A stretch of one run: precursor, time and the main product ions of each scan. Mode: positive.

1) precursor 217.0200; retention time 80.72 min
strong (>30%): 155.136 157.075 173.193 176.011 199.142
medium (5-30%): 115.140 119.137 121.162 129.031 147.117 158.053 161.178 175.176 181.954 183.116 185.159 200.196
weak (<5%): 123.129

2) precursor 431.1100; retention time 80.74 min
strong (>30%): 237.059 318.929 320.927
medium (5-30%): 208.903 210.975 321.958 343.082 413.283
weak (<5%): 124.992 141.081 320.035 340.975 342.069 357.240 371.319 373.237 412.381 414.276

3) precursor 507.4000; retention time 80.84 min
strong (>30%): 462.352 489.422
medium (5-30%): 419.271 433.322 447.305 448.457 449.434 450.069 461.458 471.408 490.391
weak (<5%): 123.037 349.285 389.308 463.460 472.371 488.537 498.077

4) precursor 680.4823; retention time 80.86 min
strong (>30%): 662.492
medium (5-30%): 487.025 606.415 620.520 622.571 623.322 624.529 626.909 644.384 645.284 663.588
weak (<5%): 492.483 545.574 568.397 592.498 607.399 617.466 635.632

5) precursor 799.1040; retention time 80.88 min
strong (>30%): 739.604 740.543 755.545 780.756 781.719
medium (5-30%): 184.003 429.173 616.904 657.653 658.652 669.690 699.840 711.760 725.742 738.650 741.548 754.494 756.694

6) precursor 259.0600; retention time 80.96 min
strong (>30%): 241.126 242.128
medium (5-30%): 113.048 119.087 156.971 175.128 185.053 198.119 199.108 201.209 203.194 213.928 216.969 223.139 227.183
weak (<5%): 98.085 177.184 213.144

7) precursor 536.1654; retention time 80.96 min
strong (>30%): 149.045 281.051 299.062 415.037
medium (5-30%): 100.112 167.056 221.084 223.064 239.095 326.966 341.019 344.977 359.029 417.857 476.871
weak (<5%): 147.066 225.043 320.920

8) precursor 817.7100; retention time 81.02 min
strong (>30%): 183.937 799.713
medium (5-30%): 184.996 757.763 798.788 800.645
weak (<5%): 186.063 632.630 676.769 677.744 687.510 743.659 756.976 758.669 759.695 775.757

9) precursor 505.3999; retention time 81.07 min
strong (>30%): 447.206 487.471
medium (5-30%): 123.072 181.056 209.196 211.178 231.157 389.120 417.465 429.062 442.385 445.330 448.068 462.438 470.991 475.464 488.412 497.011

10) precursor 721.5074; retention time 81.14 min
strong (>30%): 184.073
medium (5-30%): 185.077
weak (<5%): 100.112 123.079 146.982 181.083 320.797 353.180 369.369 455.262 516.122 641.048 678.364

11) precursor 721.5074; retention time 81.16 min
strong (>30%): 184.041 661.381 703.721
medium (5-30%): 185.098 575.697 591.428 597.521 627.466 633.506 645.546 647.481 662.479 663.636 664.604 665.536 685.756 702.919 704.467

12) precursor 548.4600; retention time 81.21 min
strong (>30%): 449.349 530.432 531.431
medium (5-30%): 305.065 418.172 448.320 460.775 475.384 487.760 488.428 489.554 490.385 491.433 504.434 505.424 512.519 513.432 540.290

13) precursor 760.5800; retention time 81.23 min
strong (>30%): 183.977
medium (5-30%): 281.002 281.980 283.061 430.052 503.144 504.137 505.145 619.652 742.589 743.557
weak (<5%): 184.895 355.053 429.047 431.120 606.641 700.623 702.731

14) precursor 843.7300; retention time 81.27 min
strong (>30%): 184.029 825.828
medium (5-30%): 758.744 783.905 784.769 785.740 826.887
weak (<5%): 393.129 394.119 548.948 599.466 657.556 658.908 697.527 755.820 781.921 807.799 825.167

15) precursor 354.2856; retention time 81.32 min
strong (>30%): 103.055 175.046 337.233
medium (5-30%): 336.370

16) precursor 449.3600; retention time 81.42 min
strong (>30%): 449.361
medium (5-30%): 95.086 100.112 109.101 115.849 123.081 123.117 149.023 150.026 165.165 177.131 201.944 321.279 389.231 431.360 434.036
weak (<5%): 138.031 354.835

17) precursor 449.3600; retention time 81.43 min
strong (>30%): 141.075 142.088 289.261 290.151 291.110 309.272 431.361
medium (5-30%): 99.081 143.136 149.027 150.027 307.182 308.193 361.337 389.296 391.291 432.297 433.208

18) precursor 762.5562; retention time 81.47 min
strong (>30%): 183.967 663.469
medium (5-30%): 607.414 744.750
weak (<5%): 184.932 577.538 621.565 664.595 743.814

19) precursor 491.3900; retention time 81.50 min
strong (>30%): 473.390
medium (5-30%): 391.351 392.333 403.287 417.268 431.385 432.464 433.478 435.122 445.292 449.398 455.300 474.412 482.697
weak (<5%): 193.115 333.184 447.387 450.385

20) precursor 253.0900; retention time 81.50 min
strong (>30%): 108.927 168.984
medium (5-30%): 100.112 116.968 126.937 132.963 195.036 211.031
weak (<5%): 109.101 123.081 149.133 150.974 179.068 195.101 211.153 217.159 235.168

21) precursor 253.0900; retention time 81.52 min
strong (>30%): 211.045 235.175
medium (5-30%): 123.163 168.938 193.010 195.020 197.142 207.224 217.271 236.069
weak (<5%): 111.131 125.048 137.090 151.147 165.152 177.055 194.098 210.167

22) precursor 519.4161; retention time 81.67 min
strong (>30%): 501.436 519.422
medium (5-30%): 253.259 255.128 313.136 371.213 387.274 420.253 431.281 445.299 457.454 459.370 461.251 473.413 474.290 500.761 502.414 503.211

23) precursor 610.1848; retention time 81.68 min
strong (>30%): 355.070
medium (5-30%): 149.045 221.084 239.095 281.051 283.263 285.010 299.062 344.976 400.985 415.037 418.996
weak (<5%): 100.112 167.055 225.043 266.999 311.294

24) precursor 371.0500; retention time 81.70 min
strong (>30%): 195.036
medium (5-30%): 116.968 268.950 310.997 329.008 371.055
weak (<5%): 106.086 159.015 353.044

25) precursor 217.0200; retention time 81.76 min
strong (>30%): 155.055 157.186 173.130 175.174 175.957 199.097
medium (5-30%): 133.113 147.188 158.048 161.060 171.095 185.178 199.985
weak (<5%): 115.087 116.068 131.086 143.098 183.171

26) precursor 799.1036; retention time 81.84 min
strong (>30%): 739.606 740.685 780.628 781.681
medium (5-30%): 184.025 428.984 525.546 605.027 608.420 636.271 657.640 669.547 711.625 737.954 755.637 756.689 763.604 782.734

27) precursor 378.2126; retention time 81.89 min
strong (>30%): 360.270 361.134
medium (5-30%): 97.083 99.067 100.038 101.040 111.071 112.997 115.030 123.101 248.134 289.244 315.176 318.202 319.130 320.169 343.177 359.335

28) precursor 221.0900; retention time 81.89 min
strong (>30%): 118.984 161.031 221.088
medium (5-30%): 104.968 116.968 179.041
weak (<5%): 90.953 102.953 132.999 136.994 160.927

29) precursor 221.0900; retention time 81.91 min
strong (>30%): 161.113 203.115
medium (5-30%): 113.063 119.042 125.140 137.108 150.997 163.106 164.879 175.193 177.101 179.174 193.133 204.157
weak (<5%): 123.137 149.046 162.002 176.048

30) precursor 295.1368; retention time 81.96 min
strong (>30%): 237.098 277.188
medium (5-30%): 123.054 149.063 207.198 221.175 235.145 249.212 253.082 259.262 278.185
weak (<5%): 111.072 137.142 157.122 159.115 177.111 267.267 276.323

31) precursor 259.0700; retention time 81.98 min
strong (>30%): 199.165 217.029 241.179 242.087
medium (5-30%): 127.054 147.004 156.986 159.168 175.041 177.133 185.082 201.162 203.037 213.081 215.097 216.159 231.197 242.946

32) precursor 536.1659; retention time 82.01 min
strong (>30%): 149.045 281.052 299.062 415.037
medium (5-30%): 100.112 167.055 221.084 223.064 239.095 326.966 341.018 344.977 359.029 417.857 476.871
weak (<5%): 225.043 320.920 358.844

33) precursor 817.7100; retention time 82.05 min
strong (>30%): 184.006 799.659
medium (5-30%): 184.957 632.679 757.720 800.686
weak (<5%): 186.032 573.397 677.673 678.641 685.599 715.755 743.667 758.590 759.748 771.830 774.888 781.807

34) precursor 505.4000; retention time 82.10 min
strong (>30%): 447.247 487.332
medium (5-30%): 267.244 283.227 305.290 391.431 405.305 417.343 431.413 445.284 448.157 459.552 461.450 470.429 473.304 488.579 493.708 496.903

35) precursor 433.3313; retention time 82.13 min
strong (>30%): 85.106 127.045 141.041 275.050 289.013 320.858 322.881
medium (5-30%): 99.040 148.940 208.866 210.971 293.091 307.132 318.974 415.335 416.245
weak (<5%): 321.843 373.207

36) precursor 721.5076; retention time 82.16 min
strong (>30%): 184.073
medium (5-30%): 185.077
weak (<5%): 100.112 147.093 188.956 195.028 241.033 252.147 313.878 436.167 457.229 597.502 604.020 646.214

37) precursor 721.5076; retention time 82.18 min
strong (>30%): 184.075 661.522 703.572
medium (5-30%): 185.069 485.429 533.315 537.601 579.450 591.266 597.525 623.585 633.448 663.435 665.507 685.657 702.749 704.656 712.116

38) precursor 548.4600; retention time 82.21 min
strong (>30%): 449.420 490.351 530.408 531.461
medium (5-30%): 305.136 341.223 417.969 448.423 461.348 471.367 474.412 475.449 488.510 489.368 502.467 512.521 513.342 540.202

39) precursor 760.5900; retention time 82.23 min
strong (>30%): 183.959
medium (5-30%): 281.071 282.979 429.108 431.103 504.153 505.103 700.654 741.944 742.733 743.527
weak (<5%): 281.974 355.147 430.070 503.242 506.223 619.624 701.709

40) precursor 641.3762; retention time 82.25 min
strong (>30%): 194.978 283.153 581.349 622.603 623.515
medium (5-30%): 311.346 427.182 469.354 511.402 547.511 565.375 567.315 582.500 583.450 595.489 597.765 599.287 624.549

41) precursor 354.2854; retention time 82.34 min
strong (>30%): 103.067 175.086 337.255
medium (5-30%): 336.409

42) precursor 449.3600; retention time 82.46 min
strong (>30%): 141.043 142.139 289.142 290.145 291.162 309.196 431.345
medium (5-30%): 99.102 100.117 143.091 307.274 308.207 389.276 391.301 403.484 413.404 432.348 433.089

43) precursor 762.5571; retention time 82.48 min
strong (>30%): 183.994 663.454
medium (5-30%): 607.414 744.661
weak (<5%): 577.625 664.386 745.623

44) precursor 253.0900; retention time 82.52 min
strong (>30%): 210.937 235.148
medium (5-30%): 168.947 192.991 194.991 217.116 236.148
weak (<5%): 111.071 123.058 125.099 137.106 165.098 177.109 179.078 197.174 207.159 211.778 225.040

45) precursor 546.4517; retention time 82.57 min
strong (>30%): 447.299
medium (5-30%): 488.344 528.233 529.319
weak (<5%): 486.435 511.490

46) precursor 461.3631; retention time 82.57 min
strong (>30%): 149.024
medium (5-30%): 100.112 255.121 387.173 461.357
weak (<5%): 101.116 116.056 123.042 137.058 139.957 181.084 240.950 269.132 300.292 378.658

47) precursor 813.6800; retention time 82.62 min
strong (>30%): 183.983 795.804
medium (5-30%): 628.638 753.670 754.792
weak (<5%): 627.599 673.570 725.766 755.755 771.503 794.937 796.818

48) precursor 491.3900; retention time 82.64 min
strong (>30%): 473.366
medium (5-30%): 391.372 392.358 403.347 417.305 431.400 433.406 435.301 445.433 449.712 455.366 474.331 482.847
weak (<5%): 137.152 195.147 387.386 401.410 475.271

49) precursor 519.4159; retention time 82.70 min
strong (>30%): 501.443
medium (5-30%): 195.118 253.032 255.131 291.266 313.234 327.233 387.219 431.363 443.206 445.352 459.337 461.284 462.218 483.505 500.508 502.356 503.100

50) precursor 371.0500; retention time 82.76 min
strong (>30%): 259.121 328.967 353.182 355.066
medium (5-30%): 111.117 128.956 146.986 195.041 223.158 241.177 268.308 295.083 310.998 313.034 352.220 354.284
weak (<5%): 297.236 335.189

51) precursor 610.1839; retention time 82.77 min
strong (>30%): 149.045 221.085 281.052 285.010 299.062 355.070
medium (5-30%): 100.112 167.056 225.043 239.095 266.999 283.264 344.977 400.985 415.037 418.996
weak (<5%): 268.979 311.296

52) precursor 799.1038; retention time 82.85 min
strong (>30%): 184.073 429.066
medium (5-30%): 100.112 120.966 144.991 146.982 185.077 290.903 314.924 362.449 519.562 593.588 739.561
weak (<5%): 254.009 428.988 586.445 745.097 757.981

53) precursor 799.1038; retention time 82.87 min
strong (>30%): 739.735 740.660 780.671 781.696
medium (5-30%): 184.059 429.221 477.442 553.556 605.326 619.438 657.553 669.439 725.600 737.886 738.793 752.980 755.682 782.584

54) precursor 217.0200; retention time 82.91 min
strong (>30%): 155.061 157.125 173.117 175.098 176.050 199.107
medium (5-30%): 116.990 129.082 133.130 135.055 158.003 161.014 181.102 185.082 189.168 200.049
weak (<5%): 156.007 159.065

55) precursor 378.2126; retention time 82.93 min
strong (>30%): 318.237 360.256 361.233
medium (5-30%): 99.117 100.065 113.054 115.083 122.974 141.057 248.151 295.152 319.129 320.230 333.289 336.130 342.355 343.207 359.353

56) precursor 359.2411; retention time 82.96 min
strong (>30%): 299.133 341.273
medium (5-30%): 123.096 149.106 211.047 237.161 251.201 253.965 255.214 271.153 275.210 285.250 300.175 303.163 313.219 323.173 340.659 342.189

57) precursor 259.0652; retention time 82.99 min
strong (>30%): 156.960 199.091 217.062 241.151 242.164
medium (5-30%): 147.074 155.103 175.125 185.167 189.115 200.104 203.124 213.205 213.931 223.157 225.264 231.229 243.086

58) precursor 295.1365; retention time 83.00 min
strong (>30%): 237.103 277.194
medium (5-30%): 123.034 149.080 207.040 235.050 249.194 253.107 259.224 267.191
weak (<5%): 137.129 157.097 169.201 179.063 181.127 221.180 238.277 252.266

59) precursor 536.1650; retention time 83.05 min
strong (>30%): 149.045 281.051 299.062 344.977
medium (5-30%): 167.055 221.084 223.063 225.043 239.095 326.966 341.018 358.845 359.029 415.037 417.858
weak (<5%): 100.112 147.066 320.920

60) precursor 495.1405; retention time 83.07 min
strong (>30%): 259.065 439.204
medium (5-30%): 383.141
weak (<5%): 327.078

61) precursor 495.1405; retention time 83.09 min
strong (>30%): 258.989 439.167
medium (5-30%): 435.260 476.403 477.330
weak (<5%): 259.789 450.391 478.428

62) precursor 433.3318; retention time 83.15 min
strong (>30%): 85.088 127.063 141.067 275.059 289.099 293.167 320.924 322.922
medium (5-30%): 148.959 208.926 210.930 307.180 318.986 415.372 416.289
weak (<5%): 373.295 375.190 414.456

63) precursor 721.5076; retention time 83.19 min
strong (>30%): 184.073
medium (5-30%): 185.077
weak (<5%): 96.133 100.112 123.041 219.865 277.093 356.215 357.051 581.755 648.940 716.766

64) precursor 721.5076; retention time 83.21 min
strong (>30%): 184.131 661.527 703.682 704.655
medium (5-30%): 185.138 489.518 533.357 547.548 589.560 591.453 597.572 623.593 633.631 647.521 686.805 687.505 689.584 702.966

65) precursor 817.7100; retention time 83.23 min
strong (>30%): 183.950 799.619 817.701
medium (5-30%): 185.020 757.637 758.636 759.923 800.602
weak (<5%): 186.071 613.464 632.601 676.811 677.682 699.715 729.592 773.610 781.870 782.857

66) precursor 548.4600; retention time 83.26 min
strong (>30%): 449.330 530.465 531.372
medium (5-30%): 305.178 306.187 418.284 448.421 475.466 486.502 488.351 489.374 490.363 491.337 503.412 505.278 512.212 513.275 529.749

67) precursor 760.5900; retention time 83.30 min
strong (>30%): 183.978
medium (5-30%): 281.011 282.030 283.076 431.125 503.109 504.124 505.146 619.613 741.874 742.706 743.727
weak (<5%): 355.113 429.130 430.181 606.591 700.750 702.804

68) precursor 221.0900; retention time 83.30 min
strong (>30%): 118.984 161.031 221.088
medium (5-30%): 104.968 179.042
weak (<5%): 102.953 116.968 133.000 136.995 160.927

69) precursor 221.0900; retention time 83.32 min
strong (>30%): 160.963 203.109
medium (5-30%): 111.026 163.013 165.075 175.163 177.023 179.153 193.148 204.094
weak (<5%): 123.042 135.179 137.113 138.171 147.112 149.052 151.195 185.121

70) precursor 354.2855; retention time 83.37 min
strong (>30%): 103.062 175.070
medium (5-30%): 337.245

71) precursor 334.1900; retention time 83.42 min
strong (>30%): 97.065 109.065 113.060 115.075 133.100 149.102 163.112 164.103 172.106 175.182 258.169 285.267 288.231 316.193 316.226 316.294
medium (5-30%): 169.050

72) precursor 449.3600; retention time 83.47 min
strong (>30%): 141.063 142.085 289.082 290.159 291.152 308.163 309.186 431.386
medium (5-30%): 100.130 143.085 149.010 307.198 389.281 391.288 405.425 413.395 432.413 433.263

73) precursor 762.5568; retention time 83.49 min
strong (>30%): 183.966 663.457
medium (5-30%): 607.449
weak (<5%): 577.530 621.610 664.462 744.691 745.713

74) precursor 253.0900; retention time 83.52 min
strong (>30%): 108.927 168.984
medium (5-30%): 100.112 116.968 126.937 132.963 150.974 195.036 211.031
weak (<5%): 95.086 109.101 123.081 179.068 193.020 195.101 211.153 217.159 235.168

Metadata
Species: Mus musculus
Mass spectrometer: LTQ Orbitrap Velos
Study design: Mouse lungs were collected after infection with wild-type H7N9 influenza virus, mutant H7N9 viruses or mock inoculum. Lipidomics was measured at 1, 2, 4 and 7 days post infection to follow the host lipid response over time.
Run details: material: lung; time: 4 days; method: lipidomics LC-MS/MS positive mode, LTQ Orbitrap Velos
Data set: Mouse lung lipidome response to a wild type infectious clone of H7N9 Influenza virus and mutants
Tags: omics, lipidomics, H7N9
